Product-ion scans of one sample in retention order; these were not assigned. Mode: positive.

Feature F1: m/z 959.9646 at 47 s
959.9622;1.00
887.8005;0.12
880.1643;0.12
866.6578;0.15
860.9205;0.27
834.8614;0.12
831.1607;0.28
811.8062;0.28
803.7888;0.21
799.7585;0.16
749.5706;0.12
745.4237;0.09
732.6537;0.09
732.2341;0.15
727.9210;0.10
697.4240;0.18
566.7738;0.14
545.7979;0.20
490.0499;0.12
389.7286;0.19
274.1085;0.27
210.0491;0.20

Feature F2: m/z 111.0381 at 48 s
105.0191;0.42
92.9981;1.00
87.0018;0.96

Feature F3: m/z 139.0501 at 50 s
139.0464;0.83
122.0412;0.38
121.9709;0.15
121.0387;1.00
120.9779;0.27
114.9656;0.20
102.9728;0.34
101.9855;0.20
84.9594;0.70

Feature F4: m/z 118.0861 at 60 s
118.0865;1.00
84.9503;0.15

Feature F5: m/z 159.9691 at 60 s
159.9678;1.00
143.9960;0.27
143.0815;0.11
142.0916;0.21
141.9827;0.48
141.9577;0.32
141.0603;0.22
136.9565;0.24
135.9672;0.25
131.9684;0.18
125.9927;0.38
118.9448;0.38
113.9681;0.29
97.9715;0.32
97.0617;0.27
84.9595;0.20

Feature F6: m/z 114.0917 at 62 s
114.0924;1.00

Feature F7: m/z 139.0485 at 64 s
139.0489;0.62
134.9793;0.80
128.0585;0.59
125.9838;0.82
121.0266;0.54
120.9763;0.54
120.0793;0.96
118.8387;0.08
117.0253;0.21
116.9726;1.00
115.9718;0.59
102.9719;0.68
84.9589;0.92

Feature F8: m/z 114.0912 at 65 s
114.0897;1.00
111.5344;0.24
94.7567;0.03
86.0956;0.22
83.0374;0.06

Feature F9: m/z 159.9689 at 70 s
159.9678;0.90
148.9739;0.52
141.9594;0.77
140.9683;0.46
139.9811;0.43
132.9614;0.38
131.9752;0.52
120.9391;0.64
113.9650;0.98
108.9566;0.45
99.9501;0.27
97.9677;1.00
95.0860;0.32
81.9144;0.05

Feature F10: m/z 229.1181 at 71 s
211.1310;0.40
211.1091;0.41
186.9906;0.27
184.1176;0.43
183.1127;0.61
167.1432;0.53
150.0628;0.35
149.0879;0.51
138.0918;0.46
132.0986;0.45
127.8291;0.05
118.0882;1.00
105.0354;0.43

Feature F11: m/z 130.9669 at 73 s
115.0765;0.93
114.1040;0.81
113.9681;0.85
113.0616;1.00
109.0147;0.74

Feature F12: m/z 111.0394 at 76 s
108.0186;0.47
100.9043;0.12
100.0375;0.50
99.0154;1.00
92.9847;0.32
88.0209;0.48
87.0055;0.58

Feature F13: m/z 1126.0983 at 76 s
1126.0994;0.27
1095.8986;0.37
1058.5535;0.29
1054.3214;0.31
1006.7183;0.42
943.9969;0.35
940.0432;0.34
923.0246;0.41
922.0184;0.27
921.9913;0.37
919.7722;0.33
869.3987;0.27
735.9666;0.29
733.1650;0.29
679.6317;0.27
581.9809;0.33
376.9936;0.32
249.0505;0.27
209.0764;0.31
206.1006;0.27
205.0992;0.75
188.0655;1.00

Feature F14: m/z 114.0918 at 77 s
114.0931;1.00
104.8073;0.43

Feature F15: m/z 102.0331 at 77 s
100.0316;0.34
98.0296;0.34
97.0319;0.40
88.0236;1.00
79.0168;0.33

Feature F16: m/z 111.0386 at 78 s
111.0373;0.52
109.0355;0.53
102.0378;0.54
100.1052;0.18
99.0123;0.50
96.0070;0.52
88.0227;0.41
87.0020;1.00
82.1052;0.16

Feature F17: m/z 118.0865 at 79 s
118.0855;1.00
98.9549;0.34

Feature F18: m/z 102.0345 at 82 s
102.0337;0.30
97.0245;0.43
88.0238;1.00
82.0242;0.43
79.0150;0.35

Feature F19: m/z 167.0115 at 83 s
151.1184;0.62
151.0946;1.00
149.9605;0.35
148.9738;0.51
138.9879;0.35
137.8326;0.05
121.1380;0.17
120.0792;0.51
105.9665;0.53
84.9594;0.44

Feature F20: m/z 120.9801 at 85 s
120.9806;0.28
111.0373;0.32
97.0264;0.12
88.0227;0.33
84.9585;1.00

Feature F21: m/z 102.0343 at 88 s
97.0245;0.22
88.0222;1.00
84.9539;0.38
81.0119;0.48
79.0168;0.12

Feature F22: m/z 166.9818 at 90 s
151.0970;0.91
149.9702;1.00
149.9532;0.88
149.1339;0.80
149.0611;0.95
148.9775;0.89
130.9631;0.91
120.9762;0.67
109.0644;0.79
102.9696;0.33

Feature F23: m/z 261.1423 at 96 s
261.1415;1.00
245.2097;0.29
243.1068;0.34
217.1611;0.54
132.1030;0.52

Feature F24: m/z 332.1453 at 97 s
301.2394;0.24
277.1777;0.33
250.9363;0.32
244.0903;0.24
150.0627;0.31
149.0620;1.00
136.0714;0.22
105.0361;0.50

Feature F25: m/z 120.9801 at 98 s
120.9783;0.56
112.9897;0.86
111.0372;1.00
88.0208;0.82
84.9605;0.88
79.0202;0.83

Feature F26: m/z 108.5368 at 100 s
98.5119;1.00
97.5130;0.42
95.9914;0.30
89.5061;0.12
89.3952;0.07
89.2899;0.33
87.0037;0.33

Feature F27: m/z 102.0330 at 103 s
97.0290;1.00
88.0217;0.47
87.8848;0.51
84.9594;0.32

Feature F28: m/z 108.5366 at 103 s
99.5272;0.26
98.5111;1.00
90.9544;0.21
87.0018;0.31

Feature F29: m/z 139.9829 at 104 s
139.9818;1.00
121.9731;0.18
121.0378;0.34
120.9893;0.45
116.9605;0.43
109.0396;0.29
102.9723;0.34
98.9549;0.38
95.0471;0.38
84.9612;0.60
81.9719;0.04

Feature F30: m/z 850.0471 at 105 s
847.3950;0.33
809.0330;0.33
808.9877;0.53
808.0551;0.41
807.9994;1.00
806.2760;0.37
801.2430;0.35
783.2322;0.41
755.7113;0.29
745.1685;0.31
739.6545;0.32
722.9307;0.38
646.8788;0.38
613.1714;0.39
556.4520;0.45
543.1677;0.36
488.8096;0.53
480.7343;0.30
435.8589;0.40
433.8732;0.39
346.7438;0.51
325.1868;0.32

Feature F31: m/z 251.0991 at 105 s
233.1499;0.64
191.0134;0.55
185.0520;0.41
159.1230;0.79
125.0350;1.00
109.1018;0.92
101.0601;0.69
84.9667;0.55

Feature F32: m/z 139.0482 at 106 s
121.0636;0.29
121.0331;0.25
120.9797;0.49
120.9565;0.28
116.9643;0.84
115.9695;0.27
102.9709;1.00
93.0671;0.36
84.9576;0.32

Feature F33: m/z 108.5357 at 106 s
99.3171;0.15
98.5129;1.00
98.3546;0.14
98.0138;0.18
97.5146;0.26
96.0069;0.41
87.0018;0.35
86.3392;0.17
86.1435;0.21

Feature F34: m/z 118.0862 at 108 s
118.0853;1.00
108.9565;0.14

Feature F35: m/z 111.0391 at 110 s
99.0120;0.80
97.9844;0.06
97.0268;0.33
96.0107;0.52
91.0094;0.21
88.0209;1.00
87.0053;0.70
82.9957;0.25

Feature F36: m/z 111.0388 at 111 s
108.0185;0.42
99.0138;1.00
97.0322;0.33
90.9297;0.25
90.0089;0.28
88.0227;0.47
87.0031;0.84
83.0481;0.36

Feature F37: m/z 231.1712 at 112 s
231.1696;1.00
212.0156;0.12
204.0536;0.32
199.2042;0.05
196.9632;0.34
194.0170;0.32
193.9395;0.40
161.0950;0.51
149.1339;0.62
86.0937;0.43

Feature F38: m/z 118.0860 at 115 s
118.0865;1.00
99.9541;0.19

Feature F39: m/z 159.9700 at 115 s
159.9700;1.00
151.0507;0.46
143.1100;0.37
141.9565;0.46
141.0943;0.92
140.9635;0.54
139.0535;0.56
137.9913;0.32
136.1086;0.68
136.0553;0.44
131.9774;0.46
130.9700;0.39
114.0912;0.43
113.9655;0.50
78.9514;0.46

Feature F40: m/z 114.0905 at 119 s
114.0904;1.00
96.0304;0.21

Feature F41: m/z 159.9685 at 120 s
159.9690;0.68
153.9499;0.11
149.9825;0.41
141.9732;0.40
132.0849;0.12
130.9609;0.37
113.9660;0.48
106.9367;0.32
97.9682;1.00
95.0879;0.46

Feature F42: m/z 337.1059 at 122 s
335.1453;0.57
333.2483;0.08
332.9580;0.32
319.2919;1.00
319.1373;0.79
318.8871;0.60
317.1642;0.69
297.0485;0.34
293.1419;0.49
259.0852;0.78
250.0147;0.64
221.0956;0.44
198.0893;0.62
166.9428;0.52
143.0720;0.61
97.0676;0.58
86.0938;0.71

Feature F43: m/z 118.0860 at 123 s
118.0865;1.00
118.0597;0.12
117.9633;0.11
116.9693;0.12

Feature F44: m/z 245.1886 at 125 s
228.1234;0.42
227.2235;0.30
227.1186;0.31
223.0566;0.20
211.1279;0.27
206.9175;0.39
201.1182;0.37
200.7842;0.27
185.1006;0.28
172.1166;0.23
159.9716;0.30
157.0609;0.44
149.0999;0.38
115.0401;0.18
86.0970;1.00

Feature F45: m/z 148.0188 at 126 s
133.9510;0.64
131.9317;0.83
130.9632;1.00
121.0242;0.83

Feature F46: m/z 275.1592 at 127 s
265.0773;0.32
257.1531;1.00
242.1873;0.27
233.1379;0.43
232.0616;0.32
212.0765;0.34
209.9368;0.27
205.1371;0.37
205.0916;0.33
202.0835;0.67
184.0771;0.33
169.0815;0.30
162.0401;0.30
147.0775;0.33
130.0507;0.36
128.1102;0.31
127.0346;0.38
118.0597;0.31
116.0359;0.36
111.0830;0.55
101.0721;0.35
89.0572;0.34

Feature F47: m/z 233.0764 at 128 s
233.0783;0.82
220.0681;0.69
218.1026;0.27
217.1439;0.38
217.1136;0.45
215.1300;0.17
211.1483;0.10
211.0876;0.40
188.1231;0.43
173.0830;1.00
171.0829;0.33
163.0260;0.44
151.1167;0.45
146.0476;0.26
87.9053;0.40
83.0500;0.43

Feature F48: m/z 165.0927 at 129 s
153.0509;1.00
149.0394;0.29
141.0060;0.58
135.0647;0.61
119.9529;0.71

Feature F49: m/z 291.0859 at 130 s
291.0830;0.86
272.2292;0.30
255.1176;0.42
239.0913;0.37
237.1128;0.49
213.0823;0.32
210.9230;0.39
207.0635;0.37
198.0725;0.37
193.0244;0.62
190.1134;0.54
187.0423;0.43
178.0427;0.44
176.0563;0.35
165.0552;0.55
151.0361;0.47
147.0439;0.51
139.0386;0.87
130.0525;0.59
123.1241;0.59
123.0459;1.00
95.0491;0.33

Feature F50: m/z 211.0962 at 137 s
195.1318;0.53
194.9458;0.57
194.1417;0.33
194.0033;0.42
192.9415;0.23
192.1002;0.47
187.0939;0.50
175.1237;0.59
175.0948;0.41
162.0022;0.50
160.8479;0.23
149.0574;1.00
147.0777;0.56
143.9865;0.05
121.1009;0.28
119.1574;0.18
119.0836;0.63
93.0691;0.37

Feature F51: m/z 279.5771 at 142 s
278.0756;0.38
277.0716;0.57
270.0688;0.50
268.0732;0.47
259.0660;0.57
257.0096;0.54
256.9203;0.31
255.0311;0.37
246.2102;0.34
243.1195;0.73
240.9577;0.48
232.0526;0.56
223.0568;1.00
219.0991;0.36
208.8811;0.51
167.0790;0.62
147.1187;0.30
134.9954;0.45
133.0485;0.32
130.0525;0.61
117.0575;0.39
91.0550;0.34

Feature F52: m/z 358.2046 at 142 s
341.1813;0.32
340.2094;0.30
339.2337;0.32
331.1143;0.20
327.1976;0.19
323.1719;0.21
297.0931;0.27
297.0485;0.18
281.1437;0.26
278.0259;0.34
253.1014;0.18
209.1570;0.18
208.0918;0.19
203.0272;0.22
200.8971;0.16
199.1511;0.26
169.0324;0.17
163.0736;1.00
161.0951;0.28
155.1089;0.22
128.0787;0.28
103.0362;0.24

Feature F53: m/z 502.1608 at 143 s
502.1622;1.00
500.2592;0.56
499.3304;0.54
483.2833;0.61
457.2947;0.56
447.5317;0.78
442.1985;0.77
426.2303;0.43
404.1444;0.45
375.4051;0.47
371.2721;0.51
365.1612;0.41
352.2329;0.44
318.8905;0.45
295.0099;0.43
279.8152;0.61
253.1614;0.57
214.1282;0.62
210.0923;0.55
198.0864;0.52
186.0865;0.42
175.1185;0.57

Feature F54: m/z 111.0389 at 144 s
111.0352;0.73
106.0606;0.19
99.0127;0.77
98.9747;0.40
97.0342;1.00
88.0227;0.72
87.0036;0.61

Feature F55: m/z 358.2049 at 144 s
343.1920;0.40
342.1808;0.53
341.1842;0.43
339.1347;0.34
321.1772;0.29
295.1772;0.36
269.1188;0.40
263.0970;0.29
246.1789;0.40
241.9924;0.38
223.1369;0.36
215.0163;0.30
207.1178;0.32
191.1100;0.42
167.1046;0.31
164.0861;0.52
163.0903;0.49
163.0734;1.00
157.1257;0.44
133.0885;0.38
126.0708;0.31
103.0422;0.36

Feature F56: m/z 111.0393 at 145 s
105.0069;0.67
102.0337;0.67
99.0123;0.82
97.0284;0.45
96.0050;0.22
91.0720;0.38
78.0022;1.00

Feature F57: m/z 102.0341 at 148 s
97.0265;1.00
88.0264;0.63
84.9576;0.63

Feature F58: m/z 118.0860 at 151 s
118.0854;1.00
99.9521;0.25

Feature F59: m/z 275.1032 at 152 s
275.1071;0.58
268.1547;0.25
259.1580;0.21
258.0745;0.31
258.0177;0.29
229.0945;0.22
213.1260;0.25
203.0880;0.26
202.0876;0.81
198.0558;0.20
197.0723;0.25
194.0616;0.22
188.0705;0.23
185.0819;0.23
184.0780;1.00
172.1273;0.23
167.1074;0.21
159.1257;0.33
159.0923;0.47
131.0657;0.23
130.0629;0.24
103.0887;0.20

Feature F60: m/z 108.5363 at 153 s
98.5115;1.00
90.9507;0.50
78.0023;0.47

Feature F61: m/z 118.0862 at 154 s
118.0869;1.00
87.4679;0.02

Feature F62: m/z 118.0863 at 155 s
118.1202;0.03
118.0868;1.00
117.0596;0.27

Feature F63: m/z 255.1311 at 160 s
255.1328;0.08
239.1406;0.09
238.0873;0.27
237.2200;0.26
237.1527;0.22
237.1098;0.22
226.8763;0.33
220.0034;0.19
212.1201;0.16
211.1657;0.18
209.1169;0.28
196.1023;0.61
195.1014;1.00
179.1107;0.20
174.1020;0.24
159.1031;0.22
127.0796;0.27
89.0610;0.28

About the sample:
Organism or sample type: Homo sapiens
Acquired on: maXis
Material: skin swab, Arm
Treatment: personal products resumed
Method: C18 positive ESI, maXis Q-TOF
Time: week 9
Clinical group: healthy
Dataset: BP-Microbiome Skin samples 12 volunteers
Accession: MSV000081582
